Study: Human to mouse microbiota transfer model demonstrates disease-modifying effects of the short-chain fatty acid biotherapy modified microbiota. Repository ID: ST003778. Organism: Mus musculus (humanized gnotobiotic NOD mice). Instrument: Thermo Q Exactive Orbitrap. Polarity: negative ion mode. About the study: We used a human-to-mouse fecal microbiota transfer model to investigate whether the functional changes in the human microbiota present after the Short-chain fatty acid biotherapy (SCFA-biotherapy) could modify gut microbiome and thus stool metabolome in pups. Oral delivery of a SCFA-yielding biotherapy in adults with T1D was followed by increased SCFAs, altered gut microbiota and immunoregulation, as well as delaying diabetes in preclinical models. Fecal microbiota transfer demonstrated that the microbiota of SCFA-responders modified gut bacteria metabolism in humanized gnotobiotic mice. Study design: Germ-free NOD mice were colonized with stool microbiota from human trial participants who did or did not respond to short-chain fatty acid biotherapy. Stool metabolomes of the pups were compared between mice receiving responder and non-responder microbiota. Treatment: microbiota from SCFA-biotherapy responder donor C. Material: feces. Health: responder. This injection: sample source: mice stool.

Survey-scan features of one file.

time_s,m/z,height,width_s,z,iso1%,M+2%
615,202.148,2.6e5,5,-,-,-
616,249.061,2.2e6,16,-,-,-
616,151.040,1.6e6,12,-,-,-
616,220.073,1.1e6,19,-,-,-
616,282.121,9.2e5,14,-,-,-
616,292.082,4.5e5,20,-,-,-
616,267.018,3.9e5,38,-,-,-
616,159.066,3.0e5,42,-,-,-
616,440.177,2.8e5,15,-,-,-
616,303.120,2.4e5,24,-,-,-
617,259.082,2.4e6,32,1,12,-
617,248.065,1.0e6,12,-,-,-
617,270.073,6.8e5,15,-,-,-
617,288.055,6.5e5,18,-,-,-
617,281.066,5.4e5,15,-,-,-
617,360.093,5.4e5,5,-,-,-
617,155.082,3.9e5,17,-,-,-
617,135.066,3.7e5,36,-,-,-
617,379.126,3.3e5,19,-,-,-
617,376.115,3.3e5,5,-,-,-
617,225.077,2.7e5,31,-,-,-
617,108.050,2.4e5,6,-,-,-
617,347.145,2.4e5,12,-,-,-
617,191.020,2.4e5,9,-,-,-
617,282.097,2.4e5,8,-,-,-
618,563.140,2.0e6,28,1,34,-
618,202.036,1.6e6,11,-,-,-
618,306.098,4.6e5,31,-,-,-
618,313.116,3.6e5,8,-,-,-
618,532.179,3.4e5,11,-,-,-
618,213.041,3.1e5,16,-,-,-
618,248.077,3.0e5,37,-,-,-
618,201.994,3.0e5,5,-,-,-
618,213.008,2.9e5,15,-,-,-
618,261.044,2.8e5,10,-,-,-
618,433.114,2.6e5,19,-,-,-
619,202.040,2.3e6,10,-,-,-
619,247.093,2.0e6,28,1,11,-
619,239.067,1.7e6,14,1,12,-
619,231.124,1.1e6,13,-,-,-
619,364.125,8.5e5,25,-,-,-
619,307.085,6.9e5,20,-,-,-
619,158.064,4.9e5,20,-,-,-
619,149.082,4.4e5,12,-,-,-
619,87.009,4.2e5,8,-,-,-
619,452.141,4.0e5,14,-,-,-
619,140.071,3.9e5,34,-,-,-
619,431.083,3.5e5,15,-,-,-
619,87.045,2.7e5,26,-,-,-
619,460.147,2.3e5,14,-,-,-
620,570.135,8.6e5,23,1,33,-
620,414.141,5.0e5,22,-,-,-
620,230.114,3.2e5,55,-,-,-
620,500.196,2.7e5,14,-,-,-
621,127.040,1.4e6,36,-,-,-
621,284.044,7.5e5,16,-,-,-
621,176.047,6.7e5,19,-,-,-
621,246.088,5.2e5,16,-,-,-
621,211.072,3.7e5,18,-,-,-
621,350.135,3.5e5,18,-,-,-
621,321.081,3.3e5,20,-,-,-
621,334.114,3.0e5,14,-,-,-
621,157.123,2.9e5,22,-,-,-
622,91.040,2.6e6,6,-,-,-
622,317.136,1.7e6,36,1,19,-
622,307.130,5.4e5,17,-,-,-
622,326.109,3.8e5,17,-,-,-
622,276.109,3.2e5,17,-,-,-
622,245.078,3.2e5,21,-,-,-
622,428.135,3.0e5,5,-,-,-
622,140.035,2.9e5,22,-,-,-
622,384.115,2.7e5,10,-,-,-
622,168.066,2.5e5,15,-,-,-
623,227.003,2.0e6,29,-,-,-
623,181.037,1.8e6,15,-,-,-
623,488.187,5.3e5,14,-,-,-
623,265.068,4.9e5,28,-,-,-
623,228.069,3.0e5,25,-,-,-
623,393.151,2.5e5,16,-,-,-
623,323.125,2.4e5,5,-,-,-
624,143.035,2.4e6,28,1,8,-
624,297.109,1.3e6,26,-,-,-
624,87.008,4.9e5,6,-,-,-
624,153.039,4.7e5,23,-,-,-
624,173.011,3.6e5,13,-,-,-
624,406.129,2.6e5,5,-,-,-
624,155.046,2.6e5,16,-,-,-
624,94.030,2.5e5,14,-,-,-
624,126.056,2.3e5,21,-,-,-
624,202.087,2.2e6,29,-,-,-
624,256.094,1.6e6,23,-,-,-
624,157.050,9.3e5,27,-,-,-
624,159.535,6.4e5,12,-,-,-
624,265.093,4.2e5,26,-,-,-
624,294.084,4.1e5,16,-,-,-
624,346.114,2.8e5,8,-,-,-
624,239.104,2.8e5,9,-,-,-
624,171.066,2.7e5,24,-,-,-
624,114.936,2.7e5,12,-,-,-
624,279.096,2.4e5,9,-,-,-
625,285.109,2.3e6,19,-,-,-
625,253.131,4.8e5,15,-,-,-
625,369.141,4.5e5,25,-,-,-
625,202.147,3.7e5,18,-,-,-
625,210.088,3.7e5,18,-,-,-
625,194.046,3.7e5,7,-,-,-
625,395.169,3.4e5,10,-,-,-
625,259.130,3.1e5,53,-,-,-
625,291.108,2.9e5,17,-,-,-
626,320.077,1.2e6,16,-,-,-
626,162.049,8.1e5,25,-,-,-
626,417.151,6.8e5,16,-,-,-
626,311.125,5.6e5,43,-,-,-
626,323.119,2.6e5,14,-,-,-
627,237.098,9.2e5,34,-,-,-
627,173.045,6.3e5,18,-,-,-
627,287.103,5.8e5,13,-,-,-
627,327.093,4.8e5,13,-,-,-
627,357.142,4.3e5,15,-,-,-
627,441.103,3.9e5,15,-,-,-
627,150.017,3.5e5,19,-,-,-
627,367.114,2.9e5,11,-,-,-
627,269.081,2.5e5,13,-,-,-
627,443.178,2.4e5,7,-,-,-
628,173.057,2.5e6,23,-,-,-
628,263.077,5.8e5,45,-,-,-
628,445.113,5.1e5,22,-,-,-
628,321.109,4.9e5,15,-,-,-
628,307.049,4.7e5,14,-,-,-
628,316.103,4.0e5,6,-,-,-
628,355.149,2.8e5,5,-,-,-
628,172.098,2.7e5,13,-,-,-
628,166.061,2.6e5,8,-,-,-
629,134.049,1.0e6,24,-,-,-
629,246.989,3.7e5,15,-,-,-
629,677.494,3.0e5,15,-,-,-
630,428.086,8.1e5,18,-,-,-
630,191.013,6.6e5,15,-,-,-
630,277.039,5.3e5,17,-,-,-
630,190.050,3.7e5,8,-,-,-
630,232.114,3.6e5,12,-,-,-
630,527.159,3.5e5,11,-,-,-
630,335.134,3.4e5,5,-,-,-
631,283.094,1.6e6,17,-,-,-
631,180.044,5.3e5,20,-,-,-
631,465.235,5.3e5,14,-,-,-
631,306.119,4.3e5,36,-,-,-
631,289.165,4.0e5,20,-,-,-
631,130.091,3.9e5,7,-,-,-
632,181.572,7.4e5,15,-,-,-
632,180.053,6.5e5,12,-,-,-
632,313.116,6.2e5,22,-,-,-
632,387.140,5.3e5,18,-,-,-
632,301.105,3.3e5,51,-,-,-
632,108.045,3.0e5,23,-,-,-
632,189.077,2.8e5,7,-,-,-
632,87.045,2.7e5,10,-,-,-
632,129.055,2.4e5,13,-,-,-
633,364.151,2.5e6,15,1,24,-
633,252.099,2.0e6,19,-,-,-
633,184.061,1.6e6,30,-,-,-
633,286.055,1.3e6,29,-,-,-
633,345.080,1.2e6,15,-,-,-
633,342.132,1.1e6,17,-,-,-
633,114.019,1.0e6,17,-,-,-
633,142.051,7.7e5,31,-,-,-
633,114.056,6.5e5,26,-,-,-
633,147.066,6.1e5,27,-,-,-
633,155.035,5.6e5,22,-,-,-
633,538.127,4.9e5,18,-,-,-
633,363.140,4.6e5,19,-,-,-
633,778.268,4.3e5,21,-,-,-
633,141.056,3.9e5,22,-,-,-
633,456.179,3.8e5,17,-,-,-
633,284.126,3.4e5,10,-,-,-
633,254.066,3.4e5,6,-,-,-
634,366.140,2.5e6,14,1,15,-
634,94.980,2.0e6,13,-,-,-
634,427.132,1.6e6,23,-,-,-
634,396.188,1.0e6,13,-,-,-
634,87.009,7.1e5,15,-,-,-
634,255.098,5.8e5,36,-,-,-
634,233.010,5.4e5,16,-,-,-
634,307.103,5.1e5,27,-,-,-
634,103.040,4.4e5,38,-,-,-
634,308.036,4.0e5,15,-,-,-
634,355.081,3.9e5,7,-,-,-
634,227.039,7.5e5,19,-,-,-
634,490.155,6.7e5,15,-,-,-
634,444.186,5.6e5,12,-,-,-
634,260.113,5.2e5,30,-,-,-
634,123.056,5.1e5,10,-,-,-
634,330.018,4.7e5,19,-,-,-
634,339.155,4.2e5,8,-,-,-
634,170.561,3.1e5,7,-,-,-
635,264.046,1.4e6,25,-,-,-
635,455.178,1.2e6,16,-,-,-
635,187.072,1.0e6,31,-,-,-
635,201.051,9.0e5,19,-,-,-
635,205.080,5.1e5,10,-,-,-
635,184.033,3.9e5,11,-,-,-
636,202.046,2.0e6,10,-,-,-
636,407.130,1.5e6,13,-,-,-
636,186.041,3.2e5,25,-,-,-
637,202.103,2.3e6,13,-,-,-
637,149.045,1.3e6,21,-,-,-
637,370.060,1.1e6,15,-,-,-
637,268.044,1.0e6,29,-,-,-
637,342.130,8.1e5,45,-,-,-
637,121.058,7.8e5,17,-,-,-
637,399.082,6.3e5,13,-,-,-
637,229.108,5.6e5,15,-,-,-
637,368.146,5.2e5,13,-,-,-
637,199.097,4.5e5,34,-,-,-
637,273.110,4.2e5,31,-,-,-
637,173.093,4.0e5,17,-,-,-
637,449.114,3.6e5,8,-,-,-
637,413.164,3.4e5,9,-,-,-
637,261.061,3.2e5,11,-,-,-
637,112.040,3.2e5,19,-,-,-
637,213.077,3.0e5,15,-,-,-
637,189.052,2.5e5,7,-,-,-
638,204.051,2.2e6,15,-,-,-
638,166.054,1.6e6,227,-,-,-
638,537.124,1.6e6,24,-,-,-
638,242.112,1.6e6,39,-,-,-
638,526.177,1.5e6,15,-,-,-
638,268.059,1.2e6,17,-,-,-
638,123.902,1.1e6,21,-,-,-
638,777.265,1.0e6,25,-,-,-
638,248.017,5.2e5,15,-,-,-
638,139.051,5.2e5,23,-,-,-
638,245.114,5.1e5,39,-,-,-
638,221.012,5.0e5,12,-,-,-
638,174.040,4.1e5,7,-,-,-
638,168.066,3.4e5,7,-,-,-
638,201.077,2.9e5,18,-,-,-
638,219.051,2.7e5,5,-,-,-
639,94.981,2.0e6,114,-,-,-
639,237.062,1.3e6,15,-,-,-
639,297.061,1.1e6,22,-,-,-
639,185.057,1.0e6,25,-,-,-
639,288.109,8.1e5,46,-,-,-
639,193.071,4.4e5,10,-,-,-
639,150.056,4.3e5,19,-,-,-
639,329.135,4.0e5,11,-,-,-
639,129.019,3.2e5,8,-,-,-
640,162.077,9.9e5,19,-,-,-
640,303.072,8.5e5,20,-,-,-
640,229.083,4.6e5,19,-,-,-
640,197.118,3.1e5,9,-,-,-
640,283.067,2.9e5,7,-,-,-
641,167.002,1.4e6,13,-,-,-
641,181.087,1.1e6,31,-,-,-
641,431.107,6.4e5,8,-,-,-
641,258.061,5.3e5,24,-,-,-
641,190.051,4.4e5,7,-,-,-
641,234.098,3.4e5,8,-,-,-
642,238.072,8.5e5,18,-,-,-
643,595.130,1.3e6,18,-,-,-
643,120.050,1.1e6,11,-,-,-
643,579.146,9.3e5,19,1,37,-
643,339.072,7.4e5,24,-,-,-
643,184.098,5.5e5,10,-,-,-
643,381.167,3.6e5,9,-,-,-
643,158.082,2.6e5,20,-,-,-
644,215.083,1.2e6,14,-,-,-
644,205.035,1.1e6,9,-,-,-
644,327.120,8.9e5,13,-,-,-
644,530.150,8.5e5,11,-,-,-
644,224.093,5.8e5,15,-,-,-
644,323.078,5.5e5,28,-,-,-
644,307.082,4.5e5,10,-,-,-
644,156.943,3.9e5,15,-,-,-
644,157.123,2.8e5,5,-,-,-
644,274.093,2.4e6,34,-,-,-
644,165.066,7.4e5,27,-,-,-
644,463.087,7.2e5,17,-,-,-
644,264.074,6.5e5,26,-,-,-
644,134.061,6.4e5,15,-,-,-
644,157.062,6.0e5,40,-,-,-
644,117.019,5.4e5,51,-,-,-
644,189.088,5.1e5,20,-,-,-
644,214.082,4.0e5,33,-,-,-
644,170.046,3.4e5,5,-,-,-
645,268.020,2.5e6,18,-,-,-
645,341.147,2.2e6,39,-,-,-
645,111.020,8.9e5,15,-,-,-
645,142.543,7.4e5,16,-,-,-
645,227.040,6.1e5,4,-,-,-
645,218.112,3.5e5,25,-,-,-
645,120.046,3.3e5,7,-,-,-
646,180.981,2.5e6,15,-,-,-
646,151.040,1.1e6,18,-,-,-
646,200.057,8.3e5,19,-,-,-
646,432.060,7.9e5,13,-,-,-
646,368.098,7.5e5,18,-,-,-
646,339.131,6.1e5,41,-,-,-
646,132.045,5.5e5,12,-,-,-
646,180.066,5.2e5,11,-,-,-
646,262.003,4.8e5,13,-,-,-
646,94.030,4.6e5,5,-,-,-
646,328.152,4.5e5,22,-,-,-
646,92.066,3.9e5,23,-,-,-
646,217.035,3.6e5,5,-,-,-
646,87.045,2.8e5,17,-,-,-
647,206.078,2.5e6,11,-,-,-
647,244.019,1.3e6,16,-,-,-
647,194.057,1.0e6,21,-,-,-
647,438.103,8.4e5,15,-,-,-
647,153.029,8.0e5,21,-,-,-
647,243.018,7.2e5,55,-,-,-
647,293.114,6.7e5,19,-,-,-
647,239.067,5.3e5,13,-,-,-
647,197.056,5.3e5,26,-,-,-
647,248.078,5.3e5,22,-,-,-
647,384.093,5.1e5,14,-,-,-
647,247.044,4.8e5,14,-,-,-
647,239.023,4.5e5,5,-,-,-
648,435.080,2.4e6,12,1,28,-
648,147.032,1.8e6,15,-,-,-
648,119.050,4.3e5,5,-,-,-
649,188.035,2.1e6,15,-,-,-
649,155.010,1.3e6,15,-,-,-
649,93.045,8.6e5,15,-,-,-
649,339.093,7.8e5,25,-,-,-
649,290.003,7.7e5,13,-,-,-
649,457.062,6.8e5,13,-,-,-
649,389.156,6.7e5,40,-,-,-
649,398.055,5.3e5,6,-,-,-
649,91.019,4.8e5,6,-,-,-
649,341.087,4.7e5,29,-,-,-
650,282.029,2.1e6,14,-,-,-
650,473.142,7.7e5,10,-,-,-
650,123.056,5.5e5,18,-,-,-
650,144.045,5.4e5,20,-,-,-
650,250.039,5.1e5,16,-,-,-
650,557.135,4.6e5,11,-,-,-
650,192.998,4.3e5,12,-,-,-
650,196.061,4.1e5,33,-,-,-
651,206.019,1.8e6,17,-,-,-
651,496.108,1.7e6,8,-,-,-
651,334.104,1.0e6,12,-,-,-
651,135.066,8.7e5,21,-,-,-
651,535.154,8.4e5,14,-,-,-
651,169.051,8.1e5,15,-,-,-
651,209.054,7.1e5,15,-,-,-
651,318.083,7.0e5,11,-,-,-
651,96.960,5.2e5,12,-,-,-
651,451.220,5.0e5,10,-,-,-
651,389.126,4.6e5,13,-,-,-
651,170.046,3.3e5,13,-,-,-
652,118.029,6.5e5,12,-,-,-
652,256.082,6.5e5,59,-,-,-
652,303.119,6.2e5,23,-,-,-
652,495.125,5.5e5,10,-,-,-
652,206.121,5.0e5,14,-,-,-
652,196.029,5.0e5,12,-,-,-
652,534.170,4.8e5,12,-,-,-
652,223.083,4.6e5,14,-,-,-
653,229.019,1.7e6,22,-,-,-
653,433.088,9.3e5,15,-,-,-
653,365.099,8.6e5,14,-,-,-
653,564.143,5.6e5,19,-,-,-
653,227.201,5.1e5,32,-,-,-
653,128.072,4.7e5,10,-,-,-
653,265.093,4.3e5,33,-,-,-
653,157.013,4.0e5,19,-,-,-
653,142.051,4.0e5,32,-,-,-
653,130.051,3.0e5,17,-,-,-
654,187.061,1.0e6,40,-,-,-
654,270.070,8.0e5,18,-,-,-
654,210.077,4.3e5,12,-,-,-
654,125.024,2.8e5,71,-,-,-
654,329.048,1.1e6,18,-,-,-
654,322.116,7.5e5,25,-,-,-
654,272.125,7.4e5,15,-,-,-
654,131.035,7.3e5,21,-,-,-
654,192.005,6.3e5,10,-,-,-
654,271.093,5.5e5,21,-,-,-
654,296.100,4.5e5,27,-,-,-
654,283.094,4.5e5,14,-,-,-
654,108.050,3.0e5,9,-,-,-
655,203.067,1.8e6,22,-,-,-
655,392.098,4.5e5,14,-,-,-
655,223.061,4.2e5,19,-,-,-
655,328.152,3.3e5,7,-,-,-
655,201.077,3.2e5,8,-,-,-
655,327.052,3.1e5,8,-,-,-
655,198.077,2.5e5,14,-,-,-
656,267.090,1.5e6,11,-,-,-
656,397.161,9.7e5,21,-,-,-
656,276.098,5.8e5,11,-,-,-
656,307.103,4.8e5,12,-,-,-
656,538.126,3.8e5,13,-,-,-
656,266.104,3.6e5,7,-,-,-
656,241.120,3.5e5,6,-,-,-
656,100.982,2.7e5,8,-,-,-
657,299.136,2.1e6,34,-,-,-
657,288.071,8.8e5,15,-,-,-
